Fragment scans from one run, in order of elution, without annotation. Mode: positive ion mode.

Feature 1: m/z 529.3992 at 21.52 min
86.0770 / 0.054, 104.1180 / 0.731, 184.1001 / 1.000, 346.3591 / 0.032, 417.1810 / 0.032, 473.2751 / 0.070, 511.4160 / 0.183

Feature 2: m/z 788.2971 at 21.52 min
81.0440 / 0.383, 142.0371 / 0.705, 183.9940 / 0.645, 267.3050 / 0.432, 268.2880 / 0.689, 310.2591 / 0.463, 311.3290 / 1.000, 314.3640 / 0.553, 315.3411 / 0.900, 316.3250 / 0.971

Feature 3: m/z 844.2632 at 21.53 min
73.9590 / 0.314, 119.0620 / 0.200, 184.0060 / 1.000, 213.8121 / 0.106, 310.3040 / 0.146, 438.2531 / 0.095, 554.4750 / 0.083, 571.6201 / 0.136, 572.0591 / 0.188, 636.3330 / 0.092

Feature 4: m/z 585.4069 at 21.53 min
323.1900 / 0.039, 417.2310 / 0.179, 473.2980 / 1.000, 529.3890 / 0.578

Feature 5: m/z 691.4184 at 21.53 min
147.0430 / 0.034, 184.0300 / 0.304, 185.0910 / 0.037, 230.1650 / 0.737, 231.1761 / 1.000, 567.4980 / 0.042

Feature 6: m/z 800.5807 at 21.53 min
85.9650 / 0.067, 137.9120 / 0.031, 146.9390 / 0.045, 183.9700 / 1.000, 571.0591 / 0.041, 595.4830 / 0.051, 600.0400 / 0.994, 617.5120 / 0.261, 741.5140 / 0.070

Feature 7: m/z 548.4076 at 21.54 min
104.0991 / 0.107, 119.0590 / 0.080, 184.0940 / 0.203, 363.1770 / 0.075, 376.4070 / 1.000, 394.3680 / 0.457, 419.2680 / 0.122, 474.2250 / 0.063, 475.3730 / 0.061, 530.3740 / 0.499

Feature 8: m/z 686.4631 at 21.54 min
133.0620 / 1.000, 184.1140 / 0.290, 279.1380 / 0.101, 355.0130 / 0.091, 359.0910 / 0.107, 360.9620 / 0.086, 385.2750 / 0.107, 429.0310 / 0.067, 517.4020 / 0.210, 571.6630 / 0.443

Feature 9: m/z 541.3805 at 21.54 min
430.2340 / 0.085, 431.2600 / 0.181, 486.2850 / 0.273, 487.3510 / 1.000

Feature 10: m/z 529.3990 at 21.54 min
104.0900 / 0.721, 105.1100 / 0.154, 184.0770 / 1.000, 184.9991 / 0.251, 362.2040 / 0.031, 369.2230 / 0.033, 418.3330 / 0.176, 474.3570 / 0.228, 512.4200 / 0.219

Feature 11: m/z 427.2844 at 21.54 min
57.0340 / 0.124, 71.0461 / 0.144, 81.1050 / 0.038, 97.1250 / 0.033, 139.1131 / 0.288, 149.1171 / 0.038, 185.0860 / 0.296, 203.0721 / 1.000, 341.2371 / 0.045, 427.2780 / 0.051

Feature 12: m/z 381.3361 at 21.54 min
54.9650 / 0.201, 56.9810 / 0.191, 68.9830 / 0.196, 83.0461 / 0.375, 95.1240 / 0.303, 97.1210 / 0.220, 101.0660 / 0.828, 109.0700 / 0.220, 111.0480 / 1.000, 129.0060 / 0.377

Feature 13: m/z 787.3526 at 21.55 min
81.0801 / 0.142, 142.0550 / 0.224, 183.9810 / 0.222, 198.1691 / 0.128, 267.2390 / 0.785, 268.2371 / 1.000, 310.3170 / 0.519, 311.2810 / 0.864, 315.3030 / 0.278, 316.3320 / 0.280

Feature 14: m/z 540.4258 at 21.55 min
123.1261 / 0.153, 283.2410 / 0.073, 300.2570 / 0.035, 340.3130 / 0.920, 427.2830 / 0.030, 428.2170 / 0.091, 483.3170 / 0.136, 484.3040 / 1.000

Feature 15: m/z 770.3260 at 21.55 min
69.0380 / 0.161, 83.0500 / 0.202, 97.0291 / 0.211, 184.0461 / 0.215, 294.3140 / 0.188, 314.2870 / 0.129, 315.3400 / 0.245, 316.2730 / 0.336, 490.0730 / 1.000, 534.0261 / 0.418

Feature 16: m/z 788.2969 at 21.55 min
83.0821 / 0.143, 97.0870 / 0.190, 184.0860 / 0.635, 268.3110 / 0.482, 294.2910 / 0.289, 311.3271 / 0.178, 312.2520 / 0.175, 490.0211 / 1.000, 534.0240 / 0.462, 772.3670 / 0.322

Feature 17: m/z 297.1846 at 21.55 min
55.0211 / 0.291, 56.9831 / 1.000, 69.0380 / 0.297, 71.0181 / 0.211, 83.1030 / 0.249, 97.1290 / 0.246, 185.0030 / 0.226, 225.0780 / 0.342, 227.0070 / 0.769, 241.0961 / 0.367

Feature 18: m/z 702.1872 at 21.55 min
81.0790 / 0.127, 107.0131 / 0.091, 121.1131 / 0.092, 163.1201 / 0.186, 184.1290 / 1.000, 189.0690 / 0.090, 206.1040 / 0.415, 224.1540 / 0.266, 355.1320 / 0.084, 490.1290 / 0.116

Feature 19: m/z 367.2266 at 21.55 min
56.9710 / 0.276, 58.9350 / 0.099, 81.0520 / 0.074, 95.0870 / 0.077, 197.1210 / 1.000, 254.9910 / 0.138, 283.1650 / 0.073, 311.1490 / 0.400, 339.2621 / 0.074, 349.2230 / 0.215

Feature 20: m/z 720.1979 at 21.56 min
126.0730 / 0.040, 140.1191 / 0.049, 184.0300 / 1.000, 185.0790 / 0.177, 196.1021 / 0.320

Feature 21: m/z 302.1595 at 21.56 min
54.9780 / 0.087, 56.9740 / 0.044, 81.0331 / 0.045, 99.0090 / 1.000, 102.1060 / 0.132, 123.1600 / 0.048, 141.0940 / 0.077, 163.0820 / 0.048, 202.0960 / 0.070, 213.1650 / 0.139

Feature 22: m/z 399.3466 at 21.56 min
56.9941 / 0.231, 71.0090 / 0.179, 85.0901 / 0.182, 95.0321 / 0.299, 101.0691 / 0.765, 111.0990 / 1.000, 111.9660 / 0.375, 129.1030 / 0.563, 147.0430 / 0.203, 277.2350 / 0.152

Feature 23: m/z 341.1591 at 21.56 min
56.9510 / 0.336, 71.1050 / 0.170, 72.9621 / 1.000, 81.0510 / 0.145, 91.0301 / 0.958, 95.0020 / 0.176, 99.0611 / 0.726, 257.0881 / 0.169, 285.1971 / 0.158, 325.0370 / 0.331

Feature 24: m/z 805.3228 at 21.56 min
95.1240 / 0.054, 109.0151 / 0.035, 123.1500 / 0.040, 184.0721 / 0.175, 197.1821 / 0.111, 266.2550 / 0.054, 267.1711 / 0.976, 292.2661 / 0.038, 310.2981 / 1.000

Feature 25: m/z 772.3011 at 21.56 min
68.9780 / 0.192, 97.0461 / 0.219, 184.0770 / 0.235, 269.3130 / 0.272, 295.1681 / 0.224, 490.0240 / 1.000, 490.9920 / 0.613, 533.8311 / 0.184, 534.1970 / 0.156, 534.9930 / 0.338

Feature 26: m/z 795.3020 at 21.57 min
71.0070 / 0.240, 184.0831 / 0.856, 401.2831 / 0.106, 411.3870 / 0.128, 489.9920 / 1.000, 533.8651 / 0.341, 534.2760 / 0.151, 560.0690 / 0.136, 601.3970 / 0.111, 612.4380 / 0.150

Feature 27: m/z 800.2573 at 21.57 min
86.0041 / 0.062, 147.0050 / 0.034, 184.1001 / 1.000, 222.0840 / 0.034, 328.3121 / 0.033, 572.1710 / 0.030, 600.0170 / 0.455, 601.0341 / 0.823, 618.4900 / 0.132, 742.5920 / 0.034

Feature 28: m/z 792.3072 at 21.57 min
83.0890 / 0.163, 184.0190 / 0.447, 268.2860 / 0.291, 269.2800 / 0.188, 295.3520 / 0.289, 490.0251 / 1.000, 490.9840 / 0.537, 534.0081 / 0.459, 534.8920 / 0.170, 773.3290 / 0.386

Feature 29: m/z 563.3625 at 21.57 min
184.1010 / 0.040, 395.3011 / 0.130, 451.2690 / 1.000, 507.3360 / 0.536

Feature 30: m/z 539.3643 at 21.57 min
123.1640 / 0.145, 283.2790 / 0.122, 301.0720 / 0.033, 340.3340 / 1.000, 428.3321 / 0.176, 483.3840 / 0.156, 484.3580 / 0.995

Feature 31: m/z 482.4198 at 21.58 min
75.9470 / 0.237, 104.1411 / 0.672, 123.1210 / 0.456, 133.0650 / 0.511, 160.0771 / 0.281, 184.0140 / 0.471, 283.2180 / 0.302, 341.1980 / 0.369, 422.3570 / 1.000, 464.2790 / 0.241

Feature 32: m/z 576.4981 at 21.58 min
95.0980 / 0.071, 123.0810 / 0.076, 184.0100 / 0.154, 279.2350 / 0.084, 463.1640 / 0.138, 464.3110 / 0.409, 519.3621 / 0.111, 520.3210 / 1.000, 559.3860 / 0.067, 559.7631 / 0.085

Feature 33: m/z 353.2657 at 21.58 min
68.9741 / 0.754, 81.0491 / 0.350, 83.0711 / 0.274, 99.0870 / 0.736, 100.0900 / 0.346, 101.0760 / 0.514, 185.0580 / 0.411, 241.1560 / 1.000, 297.1660 / 0.763, 335.3810 / 0.347

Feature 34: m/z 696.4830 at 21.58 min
119.0900 / 0.305, 496.2140 / 0.135, 511.2490 / 0.245, 512.2510 / 0.599, 567.3630 / 0.238, 568.3270 / 0.939, 623.3521 / 0.170, 624.3940 / 1.000, 634.4111 / 0.158, 680.4520 / 0.571

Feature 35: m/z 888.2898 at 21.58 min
81.0041 / 0.122, 83.0651 / 0.050, 95.0670 / 0.107, 109.1310 / 0.072, 123.1230 / 0.125, 141.1500 / 0.117, 267.2650 / 0.122, 292.1991 / 0.068, 310.3440 / 1.000, 315.2600 / 0.101

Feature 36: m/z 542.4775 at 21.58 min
335.3571 / 0.161, 429.3080 / 0.076, 430.2820 / 0.211, 485.3710 / 0.131, 486.3550 / 1.000

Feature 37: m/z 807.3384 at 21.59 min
86.0561 / 0.050, 184.0201 / 1.000, 185.0500 / 0.202, 186.0310 / 0.088, 269.1710 / 0.034, 490.1270 / 0.043, 491.0471 / 0.062, 534.0230 / 0.056, 663.4611 / 0.064, 773.3460 / 0.210

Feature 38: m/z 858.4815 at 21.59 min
119.1201 / 1.000, 120.0520 / 0.238, 128.9580 / 0.050, 133.0290 / 0.059, 281.0800 / 0.051, 413.2130 / 0.061, 415.1840 / 0.063, 427.2271 / 0.296, 428.3380 / 0.522, 429.2920 / 0.927

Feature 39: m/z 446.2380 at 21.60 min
70.9831 / 0.228, 91.0770 / 0.243, 99.0620 / 0.947, 139.0560 / 0.431, 139.9990 / 0.247, 149.0941 / 0.222, 203.1030 / 0.418, 204.0891 / 0.329, 358.9530 / 0.291, 359.9171 / 1.000

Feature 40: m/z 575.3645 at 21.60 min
407.1700 / 0.063, 441.1601 / 0.036, 463.2510 / 0.462, 519.3860 / 1.000

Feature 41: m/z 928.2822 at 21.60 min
104.0851 / 0.053, 119.0580 / 0.117, 184.1490 / 0.052, 427.2621 / 0.121, 428.2060 / 0.050, 711.9630 / 0.065, 740.0480 / 0.057, 784.0980 / 1.000, 826.3310 / 0.068, 910.1130 / 0.101

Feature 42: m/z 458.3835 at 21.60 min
56.8900 / 0.094, 109.0790 / 0.161, 127.0871 / 1.000, 153.0690 / 0.179, 181.0931 / 0.449, 199.0830 / 0.286, 202.9590 / 0.269, 308.3580 / 0.476, 315.2261 / 0.122, 402.1841 / 0.300

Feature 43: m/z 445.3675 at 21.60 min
56.9761 / 0.237, 71.0461 / 0.268, 83.0471 / 0.240, 139.0681 / 0.646, 149.0410 / 0.310, 165.0271 / 0.262, 185.1720 / 0.259, 203.0871 / 1.000, 204.0130 / 0.588, 358.9240 / 0.846

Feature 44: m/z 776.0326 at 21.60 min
426.8011 / 0.651, 468.9220 / 0.717, 483.8391 / 0.476, 510.9861 / 0.936, 514.6220 / 0.413, 515.0610 / 0.480, 542.9030 / 0.623, 578.9670 / 0.510, 606.0060 / 0.633, 716.0120 / 1.000

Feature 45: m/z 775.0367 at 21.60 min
425.8710 / 0.587, 467.9330 / 0.608, 482.8640 / 0.472, 510.0160 / 1.000, 513.8030 / 0.503, 541.9910 / 0.635, 577.9431 / 0.667, 590.9401 / 0.450, 604.9631 / 0.529, 715.0270 / 0.539

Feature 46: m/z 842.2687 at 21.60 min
119.1540 / 1.000, 120.0120 / 0.207, 125.0891 / 0.144, 133.0760 / 0.109, 183.9321 / 0.381, 427.1720 / 0.133, 428.2600 / 0.087, 571.8550 / 0.081, 628.0260 / 0.368, 683.9731 / 0.077

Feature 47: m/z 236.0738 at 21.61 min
55.9640 / 0.078, 57.0441 / 0.346, 58.0010 / 0.127, 95.0161 / 0.367, 103.9730 / 0.119, 105.0811 / 0.074, 141.0060 / 0.515, 179.0610 / 0.137, 180.1360 / 0.368, 219.1100 / 1.000

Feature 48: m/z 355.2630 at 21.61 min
56.9901 / 0.212, 73.0861 / 0.077, 91.0520 / 0.070, 187.0780 / 1.000, 284.9880 / 0.122

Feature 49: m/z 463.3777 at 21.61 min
166.9840 / 0.089, 177.0981 / 0.266, 351.1010 / 0.086, 358.8890 / 0.173, 360.0291 / 0.446, 407.3130 / 0.397, 427.2711 / 0.081, 430.1371 / 0.248, 445.3450 / 0.200, 463.3820 / 1.000

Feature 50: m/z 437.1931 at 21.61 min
56.9830 / 0.030, 99.0740 / 0.030, 327.0911 / 0.083, 339.0261 / 0.114, 381.1731 / 0.950, 395.1010 / 0.056, 437.1960 / 1.000

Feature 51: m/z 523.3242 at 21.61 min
86.0751 / 0.052, 104.0831 / 0.732, 105.0300 / 0.146, 184.0611 / 1.000, 185.0370 / 0.238, 365.2990 / 0.057, 381.2770 / 0.054, 463.2850 / 0.445, 467.3860 / 0.064, 505.4380 / 0.233

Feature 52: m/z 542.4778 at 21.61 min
104.1320 / 0.107, 184.0500 / 0.116, 335.3060 / 0.060, 336.3321 / 0.117, 375.1720 / 0.037, 430.2710 / 0.112, 431.2671 / 0.271, 486.3570 / 0.215, 487.4140 / 1.000, 525.3970 / 0.042

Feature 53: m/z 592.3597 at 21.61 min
104.1131 / 1.000, 184.0271 / 0.454, 239.0791 / 0.075, 259.0060 / 0.374, 279.0721 / 0.291, 297.0060 / 0.244, 314.2170 / 0.038, 480.2860 / 0.037, 519.3450 / 0.072, 536.2421 / 0.038

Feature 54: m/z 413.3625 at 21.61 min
56.9641 / 0.105, 70.9820 / 0.117, 83.1181 / 0.081, 97.0421 / 0.054, 111.0120 / 0.059, 123.0671 / 0.059, 143.0641 / 0.435, 170.9420 / 0.268, 189.0100 / 0.235, 301.2040 / 1.000

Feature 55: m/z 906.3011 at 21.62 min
148.9110 / 0.178, 184.0310 / 1.000, 221.0441 / 0.279, 225.1390 / 0.210, 239.0240 / 0.167, 299.0070 / 0.374, 355.0670 / 0.744, 358.9080 / 0.313, 359.2260 / 0.221, 429.1230 / 0.480

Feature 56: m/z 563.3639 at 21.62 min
104.0750 / 0.127, 184.0700 / 0.538, 314.2851 / 0.575, 314.8010 / 0.049, 395.2310 / 0.057, 396.0750 / 0.061, 451.3150 / 0.207, 452.2550 / 1.000, 508.4000 / 0.573, 546.3680 / 0.053

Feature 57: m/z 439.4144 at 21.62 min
57.0330 / 0.109, 81.1050 / 0.058, 95.0100 / 0.044, 97.0960 / 0.048, 109.1090 / 0.051, 327.1320 / 1.000, 341.2780 / 0.117, 379.2950 / 0.151, 383.1300 / 0.912, 421.3981 / 0.045

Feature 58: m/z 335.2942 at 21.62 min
56.9680 / 0.403, 71.0481 / 0.332, 81.0930 / 0.352, 85.0811 / 0.359, 95.0820 / 0.670, 97.1130 / 0.362, 123.1500 / 0.379, 149.0920 / 1.000, 279.3180 / 0.316, 317.2531 / 0.601

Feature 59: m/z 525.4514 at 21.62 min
86.1110 / 0.048, 97.1030 / 0.043, 104.1121 / 0.566, 184.0800 / 1.000, 185.1060 / 0.200, 335.2621 / 0.107, 341.3241 / 0.045, 469.1680 / 0.088, 507.2440 / 0.096, 507.5570 / 0.081

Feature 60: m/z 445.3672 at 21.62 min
57.0011 / 0.198, 99.0360 / 1.000, 139.1750 / 0.323, 149.0361 / 0.218, 203.1030 / 0.356, 204.1110 / 0.354, 205.0580 / 0.164, 308.3740 / 0.166, 358.9310 / 0.163, 359.9900 / 0.596

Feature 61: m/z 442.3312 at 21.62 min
99.0530 / 0.197, 102.0740 / 0.095, 123.0961 / 0.093, 167.0510 / 0.160, 257.0690 / 0.142, 259.0970 / 0.143, 313.1590 / 1.000, 367.0610 / 0.115, 369.3051 / 0.707, 386.1620 / 0.100

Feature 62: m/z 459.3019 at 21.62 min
225.0511 / 0.040, 239.1140 / 0.031, 291.1641 / 0.055, 347.2141 / 0.338, 403.3070 / 1.000

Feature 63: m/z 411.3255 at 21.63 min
56.9991 / 0.234, 71.0851 / 0.070, 74.0220 / 0.066, 85.1170 / 0.067, 95.0580 / 0.075, 109.0890 / 0.083, 187.1310 / 1.000, 243.1130 / 0.147, 327.0500 / 0.121, 369.1901 / 0.084

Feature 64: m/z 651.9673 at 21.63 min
184.1040 / 0.460, 355.7420 / 0.128, 383.7301 / 0.183, 425.8520 / 0.468, 467.8521 / 0.370, 509.6840 / 0.236, 510.0040 / 0.318, 524.8950 / 0.322, 551.9990 / 1.000, 584.0180 / 0.221

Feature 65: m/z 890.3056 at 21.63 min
83.0060 / 0.536, 97.0730 / 0.489, 102.0721 / 0.984, 215.1240 / 0.343, 268.1801 / 0.760, 294.0601 / 0.336, 589.9330 / 0.856, 590.3860 / 1.000, 634.2930 / 0.904, 872.2860 / 0.959

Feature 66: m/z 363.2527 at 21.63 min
56.9790 / 0.359, 81.1080 / 0.054, 95.0800 / 0.041, 123.0250 / 0.065, 148.9500 / 1.000, 193.1791 / 0.045, 202.1371 / 0.044, 251.0280 / 0.317, 307.0310 / 0.124, 345.3090 / 0.045

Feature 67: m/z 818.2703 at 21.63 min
95.0680 / 1.000, 107.0100 / 0.596, 109.0650 / 0.260, 111.0990 / 0.222, 112.9901 / 0.336, 125.0530 / 0.618, 184.0071 / 0.856, 299.0521 / 0.217, 534.0970 / 0.263, 635.5570 / 0.339

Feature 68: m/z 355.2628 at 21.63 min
57.0171 / 0.491, 57.9640 / 0.118, 70.9970 / 0.068, 73.0140 / 0.198, 91.1171 / 0.200, 92.0900 / 0.073, 187.0780 / 0.998, 188.1530 / 1.000, 285.0850 / 0.064, 286.0270 / 0.211

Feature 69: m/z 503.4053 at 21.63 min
56.9120 / 0.333, 68.8931 / 0.233, 85.0031 / 1.000, 95.0640 / 0.230, 121.0140 / 0.226, 123.0501 / 0.164, 299.0060 / 0.387, 391.1680 / 0.484, 447.2900 / 0.345, 485.4620 / 0.393

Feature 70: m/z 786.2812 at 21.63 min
68.9691 / 0.055, 83.0800 / 0.061, 95.1050 / 0.062, 109.0350 / 0.056, 121.1430 / 0.060, 135.0410 / 0.052, 184.0491 / 1.000, 247.2360 / 0.084, 265.1960 / 0.309, 308.2320 / 0.100

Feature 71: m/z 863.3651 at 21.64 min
74.0340 / 1.000, 146.9280 / 0.231, 183.7951 / 0.229, 206.1821 / 0.241, 255.1410 / 0.167, 490.1980 / 0.156, 733.8110 / 0.206, 743.5150 / 0.203, 772.0840 / 0.193, 777.3580 / 0.177

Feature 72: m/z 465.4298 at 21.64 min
95.0291 / 0.076, 109.0970 / 0.061, 184.0660 / 0.129, 335.2191 / 0.082, 353.0390 / 0.073, 362.0010 / 0.112, 405.2671 / 0.119, 409.3730 / 0.540, 447.3721 / 0.107, 465.4280 / 1.000

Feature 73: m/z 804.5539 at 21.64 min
86.1111 / 0.047, 95.0350 / 0.040, 109.1370 / 0.031, 184.0141 / 1.000, 185.0031 / 0.145, 197.1690 / 0.050, 266.3000 / 0.031, 267.2711 / 0.574, 310.2950 / 0.568

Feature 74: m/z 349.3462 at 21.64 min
56.9761 / 0.688, 81.0620 / 0.421, 83.0560 / 0.285, 95.0500 / 0.419, 109.1100 / 0.255, 147.0480 / 0.745, 149.0060 / 0.454, 292.0450 / 0.436, 293.1641 / 1.000, 331.3240 / 0.274

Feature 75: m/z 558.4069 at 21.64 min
132.0041 / 0.041, 285.2720 / 0.041, 411.2310 / 0.044, 429.0520 / 0.049, 429.4900 / 0.070, 485.3560 / 1.000, 540.4890 / 0.098, 540.9871 / 0.049, 541.4091 / 0.956, 558.4100 / 0.447

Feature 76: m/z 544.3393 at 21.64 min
86.0590 / 0.041, 104.1170 / 0.713, 132.9330 / 0.046, 184.0580 / 1.000, 432.3040 / 0.150, 471.3620 / 0.048, 485.3350 / 0.221, 487.3500 / 0.149, 488.4160 / 0.498, 526.3800 / 0.127

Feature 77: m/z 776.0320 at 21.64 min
184.0500 / 1.000, 386.7120 / 0.120, 428.7630 / 0.111, 470.8140 / 0.094, 489.8780 / 0.087, 512.9410 / 0.230, 516.8400 / 0.096, 544.8470 / 0.079, 580.9200 / 0.091, 718.0300 / 0.108

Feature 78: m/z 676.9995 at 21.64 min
386.8250 / 0.154, 439.2830 / 0.166, 455.1920 / 0.145, 470.8500 / 0.189, 493.3250 / 0.141, 495.3170 / 0.220, 511.2780 / 1.000, 555.1260 / 0.217, 567.3701 / 0.728, 623.3821 / 0.391

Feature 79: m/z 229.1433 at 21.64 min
54.9530 / 0.458, 56.9910 / 0.233, 69.0800 / 0.458, 83.0930 / 0.263, 88.1061 / 0.204, 95.0620 / 0.245, 100.0751 / 1.000, 108.0670 / 0.267, 114.0450 / 0.275, 150.9970 / 0.290

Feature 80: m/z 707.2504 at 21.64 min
128.9750 / 0.046, 182.0581 / 0.034, 184.0320 / 0.068, 230.1660 / 1.000, 297.1521 / 0.035, 427.2610 / 0.311, 690.3080 / 0.256

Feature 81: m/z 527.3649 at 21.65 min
100.0770 / 0.038, 138.0840 / 0.044, 359.2500 / 0.115, 415.2640 / 1.000, 471.3800 / 0.894, 509.5160 / 0.041

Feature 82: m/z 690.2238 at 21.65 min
184.0441 / 0.343, 230.2090 / 0.809, 231.1781 / 1.000, 369.3101 / 0.031, 549.0931 / 0.033

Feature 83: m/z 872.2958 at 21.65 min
83.0861 / 0.122, 98.1320 / 0.056, 111.1490 / 0.100, 184.1910 / 0.054, 268.2961 / 0.221, 294.2401 / 0.073, 589.9641 / 1.000, 590.4111 / 0.121, 634.0920 / 0.143, 732.2080 / 0.077

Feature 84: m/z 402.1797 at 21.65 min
57.0041 / 0.051, 291.1650 / 0.531, 347.1960 / 1.000

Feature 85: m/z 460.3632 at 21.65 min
148.9501 / 0.115, 159.0260 / 0.438, 160.0141 / 0.141, 166.9950 / 0.115, 224.9821 / 0.132, 348.2450 / 0.152, 349.0270 / 0.144, 384.3451 / 0.479, 404.3750 / 0.269, 405.3151 / 1.000

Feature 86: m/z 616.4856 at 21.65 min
102.1350 / 1.000, 142.0131 / 0.072, 384.7210 / 0.122, 403.3090 / 0.124, 426.7120 / 0.079, 427.1341 / 0.055, 441.9130 / 0.052, 459.3210 / 0.155, 468.7861 / 0.069, 515.4220 / 0.184

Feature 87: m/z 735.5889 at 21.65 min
123.1230 / 0.132, 184.0800 / 0.098, 311.3281 / 0.076, 368.4110 / 1.000, 394.4301 / 0.044

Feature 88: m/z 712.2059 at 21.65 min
133.0100 / 1.000, 184.0710 / 0.288, 380.9051 / 0.174, 423.2901 / 0.158, 464.8510 / 0.100, 470.3651 / 0.183, 506.8600 / 0.281, 529.1931 / 0.132, 565.5151 / 0.142, 694.5601 / 0.116

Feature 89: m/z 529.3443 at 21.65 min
104.1090 / 0.696, 184.0390 / 1.000, 346.3400 / 0.039, 361.1390 / 0.081, 363.0960 / 0.032, 417.2510 / 0.191, 473.2961 / 0.102, 511.4390 / 0.183

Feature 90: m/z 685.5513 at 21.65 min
184.0760 / 0.155, 211.1161 / 0.058, 225.1961 / 0.064, 239.1180 / 0.055, 355.1460 / 0.041, 356.0060 / 0.040, 358.9370 / 0.095, 359.8880 / 0.043, 469.2711 / 0.068, 570.5621 / 1.000

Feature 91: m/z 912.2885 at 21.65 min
87.9740 / 0.082, 146.9681 / 0.125, 384.8840 / 0.140, 523.1290 / 0.115, 547.0070 / 0.086, 644.5050 / 0.242, 768.1420 / 0.127, 768.5140 / 0.086, 810.2000 / 0.087, 912.3010 / 1.000

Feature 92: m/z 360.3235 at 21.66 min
56.9011 / 0.215, 95.0891 / 0.216, 109.0681 / 0.169, 128.9210 / 0.190, 185.1130 / 0.193, 213.1151 / 0.221, 214.9191 / 0.181, 228.9680 / 1.000, 278.9791 / 0.262, 305.1600 / 0.431

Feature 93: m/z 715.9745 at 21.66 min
356.7990 / 0.339, 384.7200 / 0.882, 399.8240 / 0.414, 426.8240 / 0.793, 468.9270 / 0.732, 510.9020 / 1.000, 514.9340 / 0.520, 542.9200 / 0.388, 578.9711 / 0.539, 605.9661 / 0.467

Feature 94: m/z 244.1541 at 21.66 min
54.9081 / 0.890, 57.0060 / 0.066, 72.9771 / 0.211, 83.0631 / 1.000, 112.0130 / 0.127, 157.8431 / 0.065, 159.9860 / 0.425, 170.0360 / 0.075, 187.9581 / 0.128, 216.0340 / 0.187

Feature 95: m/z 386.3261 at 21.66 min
72.8941 / 0.311, 91.0101 / 0.287, 99.0030 / 0.277, 149.0440 / 0.292, 222.0940 / 0.345, 225.0331 / 0.629, 226.0390 / 0.893, 239.0070 / 0.362, 240.0760 / 0.350, 386.3311 / 1.000

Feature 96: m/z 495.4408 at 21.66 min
56.9940 / 0.056, 121.1570 / 0.061, 184.2210 / 0.073, 327.0191 / 0.163, 383.0781 / 0.790, 439.2600 / 1.000, 441.3840 / 0.052, 441.7231 / 0.062, 459.4360 / 0.297, 477.9800 / 0.055

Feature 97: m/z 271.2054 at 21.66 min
56.9631 / 0.773, 69.0311 / 0.689, 81.1140 / 0.423, 88.0441 / 0.448, 109.0480 / 0.398, 130.1090 / 0.496, 141.9880 / 0.914, 147.1221 / 0.750, 229.0400 / 1.000, 253.0500 / 0.554

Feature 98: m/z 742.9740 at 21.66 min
411.7501 / 0.526, 426.8381 / 0.472, 453.9610 / 0.595, 469.8820 / 0.443, 494.9550 / 0.285, 495.9610 / 0.507, 509.9740 / 0.321, 510.7330 / 0.369, 537.9550 / 1.000, 619.9401 / 0.816

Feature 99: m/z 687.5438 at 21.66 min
85.9741 / 0.040, 184.1100 / 1.000, 185.1140 / 0.289, 185.9460 / 0.110

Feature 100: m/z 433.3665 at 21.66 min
56.9781 / 0.349, 68.9861 / 0.269, 83.0530 / 0.363, 97.1100 / 0.327, 111.1021 / 0.328, 119.0700 / 0.238, 148.9540 / 0.194, 151.0941 / 0.355, 167.0020 / 1.000, 168.0720 / 0.198

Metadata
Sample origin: Homo sapiens
Mass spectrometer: Orbitrap Eclipse
Material: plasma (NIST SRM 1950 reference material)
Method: MS/MS in quadrupole linear ion trap
Data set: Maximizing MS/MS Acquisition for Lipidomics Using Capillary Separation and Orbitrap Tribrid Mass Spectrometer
